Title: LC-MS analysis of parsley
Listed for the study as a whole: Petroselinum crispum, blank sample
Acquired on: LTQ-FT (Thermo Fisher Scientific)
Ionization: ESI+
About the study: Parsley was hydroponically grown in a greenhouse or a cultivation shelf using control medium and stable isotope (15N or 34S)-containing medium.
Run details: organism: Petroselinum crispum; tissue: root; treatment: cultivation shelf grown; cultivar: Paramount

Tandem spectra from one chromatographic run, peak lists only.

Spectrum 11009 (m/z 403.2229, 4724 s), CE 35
#Product m/z;RelativeIntensity
387.241;0.12
386.257;1.00
385.290;0.59
376.334;0.06
375.305;0.52
368.291;0.09
358.312;0.07
357.323;0.09
347.349;0.07
340.314;0.05
291.202;0.05
274.247;0.12
262.177;0.05
251.202;0.26

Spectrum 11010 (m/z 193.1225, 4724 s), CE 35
#Product m/z;RelativeIntensity
174.988;0.44
165.098;0.06
149.125;0.04
147.005;1.00
136.962;0.20
122.910;0.05
121.042;0.02
104.943;0.09
91.012;0.02

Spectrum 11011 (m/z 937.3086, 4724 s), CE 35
#Product m/z;RelativeIntensity
919.648;0.59
918.547;1.00
901.661;0.34
874.661;0.30
817.539;0.34
816.272;0.23
808.087;0.32
784.422;0.23
766.515;0.42
758.564;0.38
694.544;0.44
597.500;0.34
422.730;0.26
371.441;0.30

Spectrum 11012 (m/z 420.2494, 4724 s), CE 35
#Product m/z;RelativeIntensity
403.350;0.21
402.242;1.00
401.232;0.83
385.286;0.11
384.235;0.24
383.286;0.14
374.285;0.19
373.294;0.13
290.164;0.22
274.202;0.20
273.120;0.45
272.262;0.11
239.116;0.10
225.165;0.15

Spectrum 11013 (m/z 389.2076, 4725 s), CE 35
#Product m/z;RelativeIntensity
372.329;0.25
371.235;0.44
361.268;0.19
354.292;0.03
353.215;0.04
344.269;0.02
343.221;0.04
333.274;0.04
326.185;0.04
274.301;0.06
237.058;1.00
219.150;0.05
208.974;0.08
191.088;0.03

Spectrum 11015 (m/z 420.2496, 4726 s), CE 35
#Product m/z;RelativeIntensity
403.262;0.18
402.257;1.00
401.282;0.93
384.307;0.26
383.264;0.19
375.291;0.11
374.251;0.20
373.284;0.15
290.297;0.21
274.281;0.15
273.190;0.42
267.086;0.11
225.075;0.17
221.139;0.12

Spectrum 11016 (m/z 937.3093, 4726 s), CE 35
#Product m/z;RelativeIntensity
919.278;0.47
918.471;1.00
891.241;0.34
866.628;0.38
864.609;0.28
860.892;0.24
852.714;0.40
838.434;0.26
799.574;0.84
684.643;0.34
586.253;0.30
575.546;0.34
470.650;0.42
452.225;0.26

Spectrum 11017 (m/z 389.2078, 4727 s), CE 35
#Product m/z;RelativeIntensity
372.316;0.21
371.250;0.54
361.264;0.19
354.245;0.04
344.227;0.04
343.071;0.06
333.326;0.04
326.135;0.04
274.250;0.03
237.108;1.00
220.148;0.03
219.105;0.05
209.066;0.09
191.025;0.05

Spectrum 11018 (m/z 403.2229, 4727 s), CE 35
#Product m/z;RelativeIntensity
388.271;0.38
387.280;1.00
386.301;0.52
377.377;0.20
376.303;0.39
369.250;0.07
359.300;0.07
358.274;0.06
348.357;0.05
341.318;0.05
275.214;0.09
253.197;0.05
252.120;0.14
251.176;0.10

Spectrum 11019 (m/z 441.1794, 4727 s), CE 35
#Product m/z;RelativeIntensity
430.412;0.03
424.171;1.00
423.185;0.36
418.401;0.02
398.249;0.03
397.373;0.48
395.357;0.18
380.244;0.21
367.846;0.06
357.409;0.06
338.395;0.03
324.818;0.03
249.169;0.02
199.241;0.02

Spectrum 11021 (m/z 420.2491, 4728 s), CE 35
#Product m/z;RelativeIntensity
403.365;0.19
402.270;0.98
401.253;1.00
384.294;0.33
383.287;0.19
375.359;0.10
374.273;0.22
373.281;0.13
290.174;0.20
274.241;0.17
273.160;0.44
267.149;0.10
225.154;0.16
221.109;0.11

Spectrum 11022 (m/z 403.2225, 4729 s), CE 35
#Product m/z;RelativeIntensity
388.264;0.43
387.255;1.00
386.218;0.45
377.304;0.23
376.297;0.30
370.311;0.05
369.076;0.09
359.279;0.08
358.398;0.05
349.406;0.05
275.214;0.09
253.181;0.07
252.077;0.14
251.163;0.11

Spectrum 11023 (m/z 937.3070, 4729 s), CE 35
#Product m/z;RelativeIntensity
919.386;1.00
904.330;0.25
817.077;0.27
783.634;0.20
772.373;0.48
768.321;0.17
766.668;0.17
704.487;0.19
627.815;0.32
611.275;0.19
579.478;0.22
551.677;0.19
401.050;0.24
400.053;0.22

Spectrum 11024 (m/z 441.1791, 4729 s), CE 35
#Product m/z;RelativeIntensity
424.280;1.00
423.458;0.62
409.350;0.05
408.449;0.04
397.322;0.58
395.362;0.29
389.394;0.13
380.224;0.24
373.762;0.05
372.428;0.04
370.671;0.05
367.988;0.04
267.227;0.04
228.997;0.05

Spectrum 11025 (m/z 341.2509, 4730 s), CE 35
#Product m/z;RelativeIntensity
323.265;1.00
305.368;0.03
247.291;0.05
231.182;0.02
161.049;0.02
150.971;0.02
149.033;0.03
147.011;0.03
135.079;0.05
121.002;0.04

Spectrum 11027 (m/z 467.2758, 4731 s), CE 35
#Product m/z;RelativeIntensity
449.505;0.02
435.282;1.00
418.287;0.03
417.327;0.03
403.300;0.91
386.286;0.08
338.311;0.03
306.164;0.02

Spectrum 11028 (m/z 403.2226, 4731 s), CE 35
#Product m/z;RelativeIntensity
388.280;0.40
387.279;1.00
386.274;0.45
377.368;0.20
376.238;0.37
369.247;0.07
359.294;0.07
358.169;0.07
348.302;0.06
275.200;0.07
274.234;0.04
253.200;0.05
252.080;0.14
251.141;0.09

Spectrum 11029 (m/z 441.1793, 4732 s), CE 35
#Product m/z;RelativeIntensity
424.288;1.00
423.490;0.62
405.277;0.06
397.308;0.49
395.380;0.24
385.974;0.05
381.162;0.04
380.166;0.30
367.815;0.09
361.376;0.04
335.322;0.03
319.194;0.04
271.864;0.03
251.265;0.05

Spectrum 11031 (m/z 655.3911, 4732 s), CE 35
#Product m/z;RelativeIntensity
646.014;0.24
637.663;1.00
636.632;0.17
593.475;0.13
591.012;0.17
579.697;0.11
464.327;0.12
381.281;0.12
356.235;0.10
334.059;0.10
309.010;0.10
274.001;0.10
236.995;0.14
219.176;0.11

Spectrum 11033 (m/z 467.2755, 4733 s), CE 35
#Product m/z;RelativeIntensity
449.328;0.03
435.352;1.00
418.323;0.04
417.340;0.03
403.279;0.97
386.334;0.10
338.325;0.03

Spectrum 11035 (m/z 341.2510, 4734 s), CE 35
#Product m/z;RelativeIntensity
323.273;1.00
305.278;0.02
247.254;0.05
193.111;0.02
147.023;0.03
135.140;0.04
120.992;0.03

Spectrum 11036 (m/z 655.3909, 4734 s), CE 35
#Product m/z;RelativeIntensity
638.673;0.89
637.663;0.56
636.832;1.00
619.578;0.50
585.363;0.23
553.348;0.21
546.831;0.29
539.889;0.31
498.792;0.24
457.291;0.23
441.191;0.41
424.793;0.22
331.306;0.20
282.878;0.31

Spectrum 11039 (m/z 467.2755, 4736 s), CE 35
#Product m/z;RelativeIntensity
449.332;0.02
435.301;1.00
418.389;0.02
417.403;0.04
403.293;0.94
386.373;0.09
338.367;0.03

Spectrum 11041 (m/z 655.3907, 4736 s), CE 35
#Product m/z;RelativeIntensity
646.402;0.32
637.335;0.72
636.699;1.00
623.592;0.63
619.427;0.34
611.213;0.45
608.999;0.21
569.762;0.58
568.452;0.30
565.468;0.35
559.259;0.21
527.379;0.43
492.898;0.34
483.688;0.24

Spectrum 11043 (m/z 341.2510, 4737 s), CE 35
#Product m/z;RelativeIntensity
323.237;1.00
305.357;0.02
299.356;0.02
247.241;0.04
193.101;0.04
161.058;0.02
149.049;0.02
146.977;0.03
135.031;0.03
121.009;0.03

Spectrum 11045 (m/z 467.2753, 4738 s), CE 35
#Product m/z;RelativeIntensity
450.363;0.06
436.375;0.47
435.285;1.00
418.371;0.05
417.389;0.03
404.300;0.43
403.305;0.89
387.381;0.05
386.296;0.11
338.304;0.04
155.920;0.02

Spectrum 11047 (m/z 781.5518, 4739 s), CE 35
#Product m/z;RelativeIntensity
763.417;1.00
762.164;0.25
753.892;0.17
751.242;0.19
735.091;0.16
733.142;0.15
711.520;0.16
706.053;0.24
685.854;0.13
583.852;0.16
549.445;0.12
527.555;0.13
519.631;0.22
467.247;0.17

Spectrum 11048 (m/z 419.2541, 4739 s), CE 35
#Product m/z;RelativeIntensity
402.346;0.45
401.216;1.00
391.416;0.08
384.271;0.20
383.269;0.21
374.210;0.13
373.260;0.13
356.251;0.08
308.276;0.07
290.285;0.18
273.238;0.34
239.188;0.07
225.061;0.14
223.052;0.06

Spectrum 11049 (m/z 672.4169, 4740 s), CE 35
#Product m/z;RelativeIntensity
663.674;0.65
654.575;0.91
648.851;0.65
644.525;0.77
636.473;0.61
626.400;1.00
567.568;0.58
531.489;0.66
459.326;0.74
458.344;0.58
443.038;0.77
410.453;0.58
329.176;0.58
305.214;0.72

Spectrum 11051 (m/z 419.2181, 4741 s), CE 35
#Product m/z;RelativeIntensity
402.303;0.41
401.203;1.00
391.306;0.09
384.368;0.18
383.323;0.19
374.332;0.12
373.222;0.12
356.302;0.08
290.246;0.18
273.160;0.34
272.143;0.07
239.060;0.08
225.106;0.12
221.053;0.07
